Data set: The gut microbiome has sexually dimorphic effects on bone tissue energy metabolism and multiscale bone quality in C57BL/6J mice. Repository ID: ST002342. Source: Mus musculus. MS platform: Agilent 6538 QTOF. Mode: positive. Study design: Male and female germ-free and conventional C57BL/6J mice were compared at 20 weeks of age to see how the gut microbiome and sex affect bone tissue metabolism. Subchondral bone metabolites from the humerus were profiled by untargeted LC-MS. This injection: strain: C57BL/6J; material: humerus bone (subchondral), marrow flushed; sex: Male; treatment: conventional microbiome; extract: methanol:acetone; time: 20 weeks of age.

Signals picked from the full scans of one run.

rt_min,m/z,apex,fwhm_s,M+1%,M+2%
20.94,130.922,4.0e3,162,-,-
20.96,193.923,1.5e3,19,-,-
20.96,215.083,1.3e3,12,-,-
20.99,145.925,1.8e3,10,-,-
20.99,240.953,1.7e3,22,-,-
20.99,116.947,1.4e3,67,-,-
21.01,141.957,5.8e3,15,-,-
21.01,117.931,4.0e3,187,-,-
21.01,134.887,1.6e3,12,-,-
21.01,193.972,1.4e3,59,-,-
21.01,116.958,1.2e3,11,-,-
21.01,208.906,1.1e3,29,-,-
21.01,269.129,9.8e2,15,-,-
21.03,133.908,1.4e3,30,-,-
21.03,201.883,1.4e3,59,-,-
21.03,217.954,1.4e3,11,-,-
21.03,198.909,8.8e2,12,-,-
21.05,158.976,3.0e3,14,-,-
21.05,110.970,1.6e3,16,-,-
21.05,248.893,1.3e3,26,-,-
21.08,176.926,5.1e3,161,-,-
21.08,138.097,2.0e3,10,-,-
21.08,124.986,1.4e3,19,-,-
21.08,148.906,1.2e3,26,-,-
21.10,134.891,1.9e3,26,-,-
21.10,105.940,1.5e3,22,-,-
21.10,146.077,1.4e3,49,-,-
21.10,140.981,1.3e3,20,-,-
21.10,1543.933,1.1e3,31,-,-
21.12,110.056,1.5e3,41,-,-
21.12,126.062,1.4e3,12,-,-
21.12,150.912,1.4e3,19,-,-
21.12,126.997,1.4e3,34,-,-
21.12,114.088,1.2e3,8,-,-
21.14,150.933,1.6e3,11,-,-
21.14,118.907,1.4e3,8,-,-
21.14,369.345,1.2e3,26,-,-
21.14,270.912,1.1e3,14,-,-
21.17,156.957,1.4e3,34,-,-
21.17,144.990,1.1e3,11,-,-
21.19,114.951,3.4e3,14,-,-
21.19,160.982,2.0e3,31,-,-
21.19,149.042,2.0e3,101,-,-
21.19,178.024,1.0e3,8,-,-
21.21,102.127,1.4e3,20,-,-
21.24,425.210,1.7e3,84,-,-
21.24,153.000,1.7e3,29,-,-
21.24,120.949,1.6e3,15,-,-
21.24,239.234,1.2e3,29,-,-
21.24,347.125,9.6e2,35,-,-
21.26,217.103,4.3e3,63,-,-
21.26,105.068,1.4e3,7,-,-
21.26,277.210,1.3e3,20,-,-
21.26,110.067,1.2e3,10,-,-
21.28,214.910,2.2e3,8,-,-
21.28,137.962,2.0e3,44,-,-
21.28,110.974,1.4e3,27,-,-
21.30,257.242,4.2e3,353,-,-
21.30,102.951,1.7e3,45,-,-
21.30,286.276,1.1e3,14,-,-
21.33,413.261,3.6e3,53,29,-
21.33,353.263,3.4e3,158,-,-
21.33,158.976,2.1e3,10,-,-
21.33,305.239,1.6e3,140,-,-
21.33,319.219,1.3e3,42,-,-
21.33,132.099,1.3e3,52,-,-
21.33,231.905,1.1e3,15,-,-
21.33,124.036,8.5e2,10,-,-
21.35,102.123,1.3e3,26,-,-
21.35,269.129,1.2e3,29,-,-
21.35,323.221,1.1e3,14,-,-
21.35,267.119,1.0e3,12,-,-
21.37,285.276,3.6e3,23,-,-
21.39,158.972,1.7e3,12,-,-
21.39,168.933,1.1e3,8,-,-
21.42,138.101,3.7e3,14,-,-
21.42,295.188,1.6e3,34,-,-
21.44,248.893,1.7e3,18,-,-
21.44,250.174,1.6e3,48,-,-
21.44,148.110,1.2e3,14,-,-
21.44,121.098,6.8e2,11,-,-
21.46,217.103,5.0e3,20,-,-
21.46,205.905,1.2e3,12,-,-
21.46,121.964,8.9e2,12,-,-
21.49,137.102,1.5e3,26,-,-
21.51,105.068,1.3e3,12,-,-
21.51,288.918,1.1e3,15,-,-
21.51,293.202,8.5e2,14,-,-
21.55,137.106,2.1e3,23,-,-
21.55,109.099,1.5e3,5,-,-
21.58,267.113,1.8e3,19,-,-
21.58,110.056,1.4e3,18,-,-
21.58,110.067,1.3e3,22,-,-
21.60,354.263,8.4e2,8,-,-
21.62,120.078,1.3e3,53,-,-
21.64,285.276,2.0e3,12,-,-
21.64,128.069,9.9e2,8,-,-
21.64,115.960,9.5e2,11,-,-
21.67,133.924,1.5e3,12,-,-
21.67,245.106,1.3e3,27,-,-
21.73,133.928,1.2e3,14,-,-
21.73,499.808,7.1e2,10,-,-
21.76,126.961,2.2e3,26,-,-
21.78,148.105,1.6e3,27,-,-
21.78,173.076,9.2e2,14,-,-
21.80,111.940,2.2e3,29,-,-
21.80,172.093,1.1e3,18,-,-
21.80,441.287,8.8e2,18,-,-
21.80,414.832,7.9e2,8,-,-
21.83,113.935,1.2e3,11,-,-
21.85,249.904,1.1e3,14,-,-
21.87,252.893,1.1e3,5,-,-
21.89,131.959,9.0e2,12,-,-
21.89,422.846,8.2e2,10,-,-
21.92,259.114,1.4e3,12,-,-
21.94,172.089,1.4e3,30,-,-
21.94,259.108,1.3e3,10,-,-
21.94,419.855,1.2e3,15,-,-
21.94,122.141,1.1e3,31,-,-
21.96,289.155,1.2e3,20,-,-
21.98,623.742,1.4e3,15,-,-
21.98,249.899,1.2e3,7,-,-
21.98,198.121,1.2e3,8,-,-
21.98,708.717,1.2e3,12,-,-
22.01,283.833,1.6e3,20,-,-
22.01,273.160,1.1e3,34,-,-
22.03,164.925,7.7e3,29,-,-
22.03,563.787,2.6e3,18,-,-
22.03,334.879,2.1e3,16,-,-
22.03,675.778,1.9e3,15,-,-
22.03,733.737,1.5e3,14,-,-
22.03,760.755,1.5e3,11,-,-
22.03,705.573,1.5e3,22,-,-
22.03,818.721,1.2e3,14,-,-
22.03,507.825,1.2e3,12,-,-
22.03,142.945,1.1e3,23,-,-
22.05,277.917,6.2e3,22,-,-
22.05,250.900,4.6e3,19,-,-
22.05,420.853,4.5e3,11,-,-
22.05,362.890,3.7e3,23,-,-
22.05,650.763,1.8e3,16,-,-
22.05,395.830,1.8e3,18,-,-
22.05,621.746,1.7e3,15,-,-
22.05,226.173,1.5e3,16,-,-
22.05,538.769,1.2e3,14,-,-
22.08,362.897,4.6e3,12,-,-
22.08,590.801,3.9e3,10,-,-
22.08,505.829,3.9e3,14,-,-
22.08,447.872,2.5e3,12,-,-
22.08,532.844,2.3e3,12,-,-
22.08,269.860,1.7e3,11,-,-
22.08,617.824,1.5e3,11,-,-
22.08,565.779,1.4e3,7,-,-
22.10,335.872,6.2e3,20,-,-
22.10,165.922,2.7e3,30,-,-
22.10,393.833,2.4e3,15,-,-
22.10,310.855,2.4e3,20,-,-
22.10,252.893,1.5e3,15,-,-
22.12,192.941,5.6e3,22,-,-
22.12,308.853,3.9e3,25,-,-
22.12,151.117,2.6e3,10,-,-
22.12,478.807,2.2e3,20,-,-
22.12,337.870,1.9e3,22,-,-
22.12,136.045,1.4e3,8,-,-
22.14,124.578,2.1e3,10,-,-
22.14,345.902,1.7e3,7,-,-
22.17,153.116,3.0e3,29,-,-
22.17,158.066,2.2e3,15,-,-
22.17,318.884,2.1e3,16,-,-
22.17,124.633,2.0e3,15,-,-
22.17,338.337,2.0e3,22,-,-
22.17,124.699,1.9e3,5,-,-
22.17,133.072,1.8e3,22,-,-
22.17,124.722,1.7e3,5,-,-
22.17,413.891,1.2e3,15,-,-
22.19,192.155,7.4e3,42,-,-
22.19,124.384,4.1e3,11,-,-
22.19,124.462,3.2e3,16,-,-
22.19,175.118,2.7e3,29,-,-
22.19,223.878,1.9e3,22,-,-
22.19,132.075,1.3e3,10,-,-
22.21,174.143,3.8e3,46,-,-
22.21,148.089,3.1e3,15,-,-
22.21,124.474,2.7e3,8,-,-
22.21,260.925,1.8e3,25,-,-
22.23,124.342,4.5e3,18,-,-
22.23,386.873,1.9e3,8,-,-
22.28,161.101,3.2e3,26,-,-
22.28,215.124,2.3e3,10,-,-
22.30,151.121,3.1e3,11,-,-
22.30,438.187,2.8e3,34,-,-
22.30,167.134,2.5e3,20,-,-
22.30,389.243,1.9e3,30,-,-
22.30,172.089,1.6e3,10,-,-
22.33,245.133,2.4e3,7,-,-
22.33,311.923,2.4e3,37,-,-
22.33,215.083,2.2e3,44,-,-
22.33,231.053,1.9e3,18,-,-
22.33,135.102,1.9e3,7,-,-
22.33,301.895,1.4e3,14,-,-
22.35,233.906,2.4e3,25,-,-
22.37,184.883,8.3e3,42,-,-
22.37,282.271,2.5e3,8,-,-
22.37,331.204,2.3e3,18,-,-
22.37,268.257,2.1e3,19,-,-
22.37,295.087,1.8e3,16,-,-
22.39,289.119,3.9e3,54,-,-
22.39,116.102,2.6e3,27,-,-
22.39,551.624,2.4e3,31,-,-
22.42,213.139,2.5e3,30,-,-
22.42,284.907,2.4e3,20,-,-
22.42,641.825,2.3e3,15,-,-
22.42,379.913,2.2e3,15,-,-
22.44,447.894,3.4e3,23,-,-
22.46,198.125,4.4e3,37,-,-
22.46,285.329,4.0e3,38,-,-
22.46,505.852,2.4e3,30,-,-
22.48,215.119,2.8e3,49,-,-
22.48,146.978,2.7e3,22,-,-
22.51,420.875,5.6e3,14,-,-
22.51,550.620,5.2e3,48,-,-
22.51,162.996,3.8e3,19,-,-
22.51,259.108,3.0e3,34,-,-
22.51,437.867,2.9e3,37,-,-
22.51,217.077,2.5e3,16,-,-
22.51,124.377,2.1e3,8,-,-
22.53,206.890,2.5e3,25,-,-
22.53,651.864,2.4e3,14,-,-
22.53,106.955,2.1e3,11,-,-
22.53,104.012,1.7e3,20,-,-
22.55,161.013,2.4e3,22,-,-
22.55,227.158,2.1e3,16,-,-
22.57,489.882,2.5e3,37,-,-
22.57,124.291,2.3e3,12,-,-
22.60,573.840,3.1e3,38,-,-
22.60,845.788,2.3e3,42,-,-
22.62,133.956,2.5e3,35,-,-
22.62,709.819,2.3e3,37,-,-
22.64,162.992,3.5e3,16,-,-
22.64,104.958,3.3e3,35,-,-
22.64,515.882,3.1e3,34,-,-
22.67,666.831,2.4e3,11,-,-
22.67,641.833,2.2e3,8,-,-
22.67,295.087,2.1e3,14,-,-
22.69,447.901,5.0e3,7,-,-
22.69,462.862,1.8e3,14,-,-
22.71,625.854,3.1e3,54,-,-
22.71,651.855,2.7e3,19,-,-
22.71,124.202,2.3e3,22,-,-
22.71,530.847,2.3e3,12,-,-
22.71,331.204,2.0e3,11,-,-
22.73,709.810,3.1e3,14,-,-
22.73,379.913,2.9e3,29,-,-
22.76,777.799,2.4e3,34,-,-
22.78,447.894,3.7e3,54,-,-
22.78,750.783,2.0e3,20,-,-
22.80,104.104,9.8e3,93,-,-
22.80,284.907,3.0e3,38,-,-
22.85,336.925,7.7e3,23,-,-
22.85,913.775,2.4e3,31,-,-
22.85,682.794,2.3e3,27,-,-
22.85,126.089,2.0e3,15,-,-
22.87,540.878,8.5e3,29,-,-
22.87,855.819,2.9e3,98,-,-
22.89,404.905,6.6e3,31,-,-
22.89,422.875,3.8e3,97,-,-
22.89,886.759,2.5e3,25,-,-
22.92,298.965,2.2e3,12,-,-
22.92,124.229,1.9e3,11,-,-
22.94,614.810,2.1e3,16,-,-
22.96,289.155,2.3e3,64,-,-
22.96,124.237,1.8e3,10,-,-
22.98,598.842,4.2e3,84,-,-
23.01,217.077,2.5e3,25,-,-
23.01,777.799,2.3e3,11,-,-
23.03,116.102,2.9e3,31,-,-
23.07,368.417,2.8e3,37,-,-
23.10,218.915,8.3e3,105,-,-
23.10,556.856,6.7e3,59,-,-
23.10,162.996,4.3e3,29,-,-
23.10,626.838,2.5e3,59,-,-
23.12,128.140,2.1e3,14,-,-
23.14,420.882,8.4e3,102,-,-
23.14,227.158,2.5e3,29,-,-
23.14,786.826,2.2e3,20,-,-
23.17,404.912,7.2e3,20,-,-
23.19,719.843,3.0e3,125,-,-
23.19,818.770,2.6e3,40,-,-
23.19,312.033,2.2e3,16,-,-
23.21,750.783,2.5e3,22,-,-
23.23,870.784,2.7e3,44,-,-
23.23,854.815,2.7e3,87,-,-
23.23,991.791,2.0e3,34,-,-
23.26,217.097,9.5e3,11,-,-
23.26,472.898,7.1e3,94,-,-
23.26,447.901,3.1e3,34,-,-
23.30,828.802,5.9e3,98,-,-
23.30,880.818,3.5e3,79,-,-
23.30,124.160,2.6e3,45,-,-
23.32,352.890,6.9e3,97,-,-
23.32,812.830,3.2e3,83,-,-
23.32,558.852,2.6e3,64,-,-
23.32,268.257,2.4e3,25,-,-
23.32,474.934,2.2e3,16,-,-
23.35,692.827,7.8e3,99,-,-
23.35,938.769,3.1e3,76,-,-
23.35,1074.740,2.1e3,27,-,-
23.37,336.925,7.7e3,35,-,-
23.37,744.839,5.9e3,83,-,-
23.37,948.804,2.6e3,78,-,-
23.37,1016.789,2.6e3,46,-,-
23.37,1236.719,2.3e3,25,-,-
23.37,922.800,2.1e3,26,-,-
23.39,437.190,4.0e3,16,-,-
23.39,762.809,3.5e3,83,-,-
23.39,490.861,3.4e3,7,-,-
23.39,431.913,2.8e3,40,-,-
23.39,354.892,2.8e3,7,-,-
23.39,1168.735,2.3e3,50,-,-
23.39,830.796,2.3e3,44,-,-
23.39,1006.760,2.3e3,22,-,-
23.39,786.835,2.1e3,11,-,-
23.41,676.854,7.1e3,94,-,-
23.41,896.786,5.4e3,84,-,-
23.44,974.801,6.7e3,71,-,-
23.44,1178.760,3.2e3,65,-,-
23.44,1100.747,3.1e3,69,-,-
23.44,515.882,2.7e3,69,-,-
23.44,349.176,2.4e3,14,-,-
23.44,898.786,2.4e3,22,-,-
23.44,839.831,2.1e3,29,-,-
23.46,624.837,6.9e3,98,-,-
23.46,760.812,6.9e3,99,-,-
23.46,1042.789,5.2e3,67,-,-
23.46,744.848,5.1e3,10,-,-
23.46,694.824,2.9e3,102,-,-
23.48,488.867,7.0e3,102,-,-
23.48,1110.774,4.4e3,56,-,-
23.48,964.774,4.4e3,76,-,-
23.48,1032.760,3.5e3,75,-,-
23.48,703.855,2.6e3,16,-,-
23.48,1084.779,2.1e3,31,-,-
23.48,990.789,2.0e3,18,-,-
23.53,923.804,2.4e3,94,-,-
23.60,540.878,7.3e3,42,-,-
23.60,787.831,3.1e3,113,-,-
23.60,567.882,1.8e3,11,-,-
23.66,474.934,2.8e3,20,-,-
23.66,259.108,2.2e3,12,-,-
23.66,771.845,1.8e3,20,-,-
23.69,898.782,2.3e3,14,-,-
23.71,404.905,5.3e3,27,-,-
23.71,1246.747,2.9e3,69,-,-
23.78,331.204,1.8e3,10,-,-
23.78,1006.758,1.8e3,10,-,-
23.80,540.887,5.7e3,20,-,-
23.80,116.106,2.6e3,23,-,-
23.80,192.155,2.6e3,22,-,-
23.80,369.258,1.6e3,8,-,-
23.82,231.053,2.5e3,7,-,-
23.85,437.183,3.8e3,31,-,-
23.85,447.894,3.3e3,54,-,-
23.85,389.243,2.5e3,16,-,-
23.85,116.102,2.2e3,12,-,-
23.85,349.176,2.0e3,19,-,-
23.87,106.955,2.3e3,11,-,-
23.87,839.833,1.8e3,19,-,-
23.89,162.996,5.6e3,15,-,-
23.89,104.958,4.9e3,105,-,-
23.94,161.013,2.5e3,23,-,-
23.94,254.244,2.5e3,22,-,-
23.96,298.965,3.5e3,63,-,-
23.96,104.012,1.5e3,10,-,-
23.98,284.907,2.1e3,37,-,-
23.98,226.210,2.1e3,12,-,-
24.03,213.007,1.6e3,8,-,-
24.05,106.952,2.4e3,15,-,-
24.05,870.775,1.6e3,10,-,-
24.07,171.182,2.7e3,40,-,-
24.07,268.257,2.2e3,50,-,-
24.07,331.204,1.8e3,12,-,-
24.10,269.985,2.5e3,44,-,-
24.10,213.139,1.9e3,14,-,-
24.10,558.852,1.7e3,8,-,-
24.10,311.002,1.7e3,8,-,-
24.12,437.190,2.9e3,12,-,-
24.16,217.097,7.7e3,15,-,-
24.16,126.969,3.3e3,37,-,-
24.16,289.155,2.0e3,29,-,-
24.19,231.058,2.9e3,27,-,-
24.19,389.243,1.6e3,11,-,-
24.21,298.971,3.7e3,5,-,-
24.21,162.008,1.8e3,16,-,-
24.23,162.992,7.0e3,10,-,-
24.25,102.215,1.8e3,40,-,-
24.28,133.956,3.1e3,89,-,-
24.28,192.155,2.4e3,33,-,-
24.28,349.176,2.1e3,15,-,-
24.30,139.104,2.7e3,19,-,-
24.32,540.887,3.6e3,16,-,-
